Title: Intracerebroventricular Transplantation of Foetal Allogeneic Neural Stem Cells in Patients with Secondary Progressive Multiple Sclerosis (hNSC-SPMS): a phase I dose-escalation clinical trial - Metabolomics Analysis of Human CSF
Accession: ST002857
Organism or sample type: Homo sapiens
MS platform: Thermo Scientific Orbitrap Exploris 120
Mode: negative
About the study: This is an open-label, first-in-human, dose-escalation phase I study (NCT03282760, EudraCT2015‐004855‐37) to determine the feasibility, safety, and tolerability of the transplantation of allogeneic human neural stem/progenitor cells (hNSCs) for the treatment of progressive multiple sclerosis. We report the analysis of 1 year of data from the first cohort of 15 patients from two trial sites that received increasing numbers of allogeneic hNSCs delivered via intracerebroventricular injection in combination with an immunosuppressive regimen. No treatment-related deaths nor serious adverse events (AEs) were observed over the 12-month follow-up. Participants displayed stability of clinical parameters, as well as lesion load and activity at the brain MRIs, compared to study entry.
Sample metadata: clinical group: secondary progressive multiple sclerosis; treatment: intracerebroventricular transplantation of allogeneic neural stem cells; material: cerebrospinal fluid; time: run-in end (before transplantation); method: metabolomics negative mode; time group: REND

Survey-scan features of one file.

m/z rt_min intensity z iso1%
581.0497 3.72 1.4e5 - -
752.1428 3.72 1.4e5 - -
653.0889 3.72 1.3e5 - -
879.0853 3.72 6.3e5 1 79
893.1560 3.72 6.2e5 1 74
857.0934 3.72 4.6e5 1 63
731.0665 3.72 2.0e5 1 41
217.8539 3.72 1.8e5 - -
753.1031 3.72 1.6e5 - -
248.5817 3.72 1.4e5 - -
173.0455 3.72 1.1e5 - -
316.0794 3.72 8.4e4 - -
114.9361 3.72 5.7e5 - -
821.1162 3.72 5.7e5 1 80
256.8463 3.72 2.7e5 - -
421.1485 3.72 7.1e4 - -
803.1061 3.73 5.0e5 1 63
931.1312 3.73 1.8e5 - -
93.0206 3.73 1.4e5 - -
300.0982 3.73 9.0e4 - -
574.1090 3.73 1.1e5 - -
395.2747 3.73 1.0e5 - -
785.6702 3.73 7.8e4 - -
185.0819 3.73 7.0e4 - -
118.9328 3.74 5.2e5 - -
87.0088 3.74 5.1e5 - -
393.2776 3.74 2.3e5 - -
535.0986 3.74 2.1e5 - -
163.0401 3.74 1.4e5 - -
160.9375 3.74 1.3e5 - -
236.0963 3.74 1.3e5 - -
269.2486 3.74 1.2e5 - -
445.2393 3.74 1.2e5 - -
953.1226 3.74 1.1e5 - -
819.1366 3.74 1.0e5 1 75
411.1696 3.74 9.1e4 - -
371.1204 3.74 8.2e4 - -
645.1304 3.74 8.8e5 1 43
341.1740 3.74 6.6e5 - -
216.8538 3.74 6.5e5 - -
685.1153 3.74 6.4e5 1 53
701.5942 3.74 6.3e5 1 45
507.1216 3.74 5.3e5 1 31
593.3732 3.74 4.6e5 1 47
425.1854 3.74 4.0e5 1 20
253.2172 3.74 3.3e5 - -
617.4822 3.74 2.7e5 - -
343.1710 3.74 2.6e5 - -
116.9724 3.74 2.5e5 - -
449.2944 3.74 2.4e5 - -
607.2024 3.74 2.1e5 1 47
225.0075 3.74 2.0e5 - -
804.1611 3.74 1.9e5 1 48
241.2173 3.74 1.8e5 - -
500.0898 3.74 1.8e5 - -
581.1404 3.74 1.8e5 - -
159.0663 3.74 1.7e5 - -
803.1605 3.74 1.7e5 - -
817.1579 3.74 1.6e5 1 62
516.3909 3.74 1.4e5 - -
306.1967 3.74 1.4e5 - -
781.1138 3.74 1.3e5 - -
297.1531 3.74 1.3e5 - -
585.5287 3.74 1.3e5 - -
579.3572 3.74 1.2e5 - -
561.4380 3.74 1.1e5 - -
467.2322 3.74 1.0e5 - -
780.1162 3.74 1.0e5 - -
653.4588 3.74 1.0e5 - -
727.1078 3.74 9.6e4 - -
403.2887 3.74 9.5e4 - -
588.3413 3.74 8.0e4 - -
679.5474 3.74 8.0e4 - -
562.3968 3.74 7.6e4 - -
569.3287 3.74 7.3e4 - -
721.1471 3.74 6.7e4 - -
417.3406 3.75 7.1e5 1 25
473.3851 3.75 6.5e5 1 38
519.3907 3.75 6.2e5 1 44
351.2028 3.75 3.9e5 - -
721.0926 3.75 2.2e5 1 67
371.1383 3.75 2.1e5 - -
174.8871 3.75 2.0e5 - -
237.0986 3.75 1.4e5 - -
102.0197 3.75 1.3e5 - -
453.2710 3.75 1.3e5 - -
372.2940 3.75 1.3e5 - -
117.0557 3.75 1.3e5 - -
351.2210 3.75 1.0e5 - -
112.9993 3.75 1.0e5 - -
119.9329 3.75 1.0e5 - -
313.1147 3.75 9.2e4 - -
677.4490 3.75 9.2e4 - -
231.0874 3.75 8.8e4 - -
337.2362 3.75 8.1e4 - -
161.1004 3.75 7.7e4 - -
379.2520 3.75 6.6e4 - -
445.0846 3.75 6.5e5 1 28
127.0012 3.75 5.5e5 - -
593.1224 3.75 5.1e5 1 52
